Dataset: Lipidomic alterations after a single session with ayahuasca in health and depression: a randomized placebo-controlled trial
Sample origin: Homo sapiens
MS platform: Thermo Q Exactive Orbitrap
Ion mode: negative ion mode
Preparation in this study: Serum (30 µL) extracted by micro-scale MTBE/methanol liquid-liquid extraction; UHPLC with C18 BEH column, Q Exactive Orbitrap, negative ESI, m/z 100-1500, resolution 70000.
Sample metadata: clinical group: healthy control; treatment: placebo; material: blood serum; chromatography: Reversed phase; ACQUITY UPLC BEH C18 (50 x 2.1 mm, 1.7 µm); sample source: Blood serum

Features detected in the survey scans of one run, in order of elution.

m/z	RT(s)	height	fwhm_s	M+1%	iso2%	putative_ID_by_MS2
618.299	525	4.5e6	93	43	21
543.285	525	2.9e6	60	41	-
112.986	525	2.4e6	53	-	-
124.991	525	2.1e6	89	-	-
489.247	525	1.9e6	77	-	-
661.526	525	1.3e6	25	42	-
453.289	525	1.3e6	63	32	-
543.229	525	8.6e5	39	-	-
496.313	525	8.5e5	123	37	-
853.590	525	7.5e5	43	76	40
365.266	525	7.3e5	56	-	-
466.275	525	7.2e5	60	-	-
585.331	525	6.2e5	48	-	-
465.577	525	5.9e5	16	32	-
639.264	525	5.4e5	17	50	59
493.339	526	5.2e6	115	38	-
689.558	526	1.9e6	26	53	20
885.550	526	1.7e6	6	55	24
669.296	526	1.3e6	35	-	-
603.251	526	8.2e5	46	54	-
602.310	526	5.4e5	57	-	-
557.300	526	5.3e5	69	-	-
465.046	527	4.9e5	13	-	-
445.258	529	5.6e5	51	-	-
479.322	535	1.2e6	80	-	-
547.313	537	7.9e5	57	-	-
618.324	540	7.5e5	91	-	-
112.986	540	2.1e6	14	-	-
564.344	541	1.4e6	6	43	-
507.478	542	6.4e5	20	-	-
465.038	544	5.5e5	10	-	-
615.324	548	1.1e7	95	44	18
555.303	548	2.5e6	94	42	-
339.327	551	5.0e5	21	-	-
639.569	559	5.1e5	7	41	-
775.613	569	5.5e5	3	-	-
167.932	576	1.2e6	80	-	-
169.929	596	4.7e5	54	-	-
601.309	598	8.4e5	96	-	-
582.378	598	1.3e6	13	27	-	LPC 18:0, C26H54NO7P [M+CH3COO]-
667.600	599	3.2e6	15	41	13
670.574	600	1.4e6	10	44	13
643.555	600	9.6e5	10	45	27
549.525	603	5.8e5	31	-	-
670.298	607	5.3e5	7	-	-
507.354	608	1.8e7	22	35	6	C26H51O9-
801.264	608	7.3e5	7	-	-
510.329	609	1.8e6	56	38	12
317.037	609	1.4e6	150	-	-
483.310	610	1.4e6	31	31	-
485.306	612	6.1e5	22	38	-
137.027	612	5.0e5	18	-	-
353.014	616	7.1e5	124	-	-
367.358	618	9.0e5	14	-	-
377.058	620	6.8e5	135	-	-
202.987	622	4.5e6	62	7	-
998.833	622	6.8e5	6	-	-
137.027	622	6.1e5	14	-	-
154.947	623	4.6e6	51	-	-
394.981	623	5.3e5	32	-	-
997.829	624	9.2e5	6	-	-
310.902	625	2.2e6	36	-	-
965.851	625	1.8e6	6	57	22
591.572	625	9.7e5	16	48	-
155.947	625	4.8e5	40	-	-
396.931	626	1.2e6	51	-	-
941.806	626	6.9e5	6	79	52
561.287	626	5.3e5	42	-	-
968.824	626	5.1e5	6	84	-
254.949	626	1.8e6	47	-	-
765.287	626	6.6e5	31	-	-
292.892	627	2.2e6	43	-	-
448.997	627	4.8e5	40	-	-
236.992	628	2.6e6	63	20	-
286.912	628	1.2e6	41	-	-
615.271	628	8.2e5	21	-	-
392.905	628	5.0e5	37	-	-
172.958	628	8.0e6	51	-	-
390.313	628	1.5e6	75	-	-
743.295	628	6.4e5	17	-	-
288.909	628	6.0e5	37	-	-
370.869	628	5.9e5	37	-	-
232.925	629	6.1e6	45	-	-
352.929	629	2.5e6	56	-	-
412.895	629	1.1e6	33	-	-
233.924	629	1.1e6	35	-	-
217.039	629	9.1e5	91	-	-
521.237	629	7.1e5	25	-	-
490.873	629	5.2e5	42	-	-
483.264	629	4.9e5	35	-	-
217.014	629	4.9e5	20	-	-
219.007	630	1.2e6	88	-	-
741.297	630	8.0e5	16	-	-
210.932	630	7.8e5	47	-	-
375.996	630	6.1e5	63	-	-
336.964	630	5.7e5	43	-	-
352.948	630	5.4e5	43	-	-
537.347	631	1.2e8	30	42	12
441.263	631	1.7e7	50	27	38
540.322	631	1.6e7	36	38	13
